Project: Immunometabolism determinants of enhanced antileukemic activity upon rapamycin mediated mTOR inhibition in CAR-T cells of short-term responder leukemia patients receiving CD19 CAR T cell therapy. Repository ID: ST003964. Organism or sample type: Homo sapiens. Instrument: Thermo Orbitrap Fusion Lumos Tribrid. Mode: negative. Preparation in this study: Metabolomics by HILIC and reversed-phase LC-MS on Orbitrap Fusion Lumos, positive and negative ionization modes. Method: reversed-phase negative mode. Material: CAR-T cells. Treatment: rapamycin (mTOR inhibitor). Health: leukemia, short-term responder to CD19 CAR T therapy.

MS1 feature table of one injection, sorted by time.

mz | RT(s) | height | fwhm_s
385.092 | 101 | 1.4e5 | 4
324.149 | 101 | 1.1e5 | 4
267.066 | 101 | 1.1e5 | 5
196.143 | 101 | 6.2e5 | 4
344.134 | 101 | 3.4e5 | 4
322.152 | 101 | 3.2e5 | 4
429.118 | 101 | 2.9e5 | 4
375.063 | 101 | 2.6e5 | 4
386.100 | 101 | 2.4e5 | 4
406.134 | 101 | 2.1e5 | 4
411.040 | 101 | 1.8e5 | 4
272.089 | 101 | 1.5e5 | 4
325.991 | 101 | 1.2e5 | 4
413.037 | 101 | 1.0e5 | 4
426.036 | 101 | 9.9e4 | 4
145.014 | 101 | 9.1e4 | 5
420.124 | 101 | 8.8e4 | 3
338.067 | 101 | 8.2e4 | 4
497.103 | 101 | 8.0e4 | 5
427.984 | 101 | 8.0e4 | 4
350.875 | 101 | 7.3e4 | 5
161.046 | 101 | 7.3e4 | 9
208.983 | 102 | 6.3e5 | 4
239.913 | 102 | 3.8e5 | 4
188.949 | 102 | 3.7e5 | 5
174.041 | 102 | 3.6e5 | 4
178.920 | 102 | 3.4e5 | 4
398.189 | 102 | 3.2e5 | 4
148.980 | 102 | 3.1e5 | 4
358.988 | 102 | 3.1e5 | 4
228.942 | 102 | 2.3e5 | 4
259.872 | 102 | 2.1e5 | 4
196.957 | 102 | 2.1e5 | 5
187.001 | 102 | 2.0e5 | 4
229.972 | 102 | 1.7e5 | 4
232.976 | 102 | 1.7e5 | 3
267.944 | 102 | 1.6e5 | 4
343.982 | 102 | 1.6e5 | 3
173.963 | 102 | 1.6e5 | 4
234.976 | 102 | 1.4e5 | 3
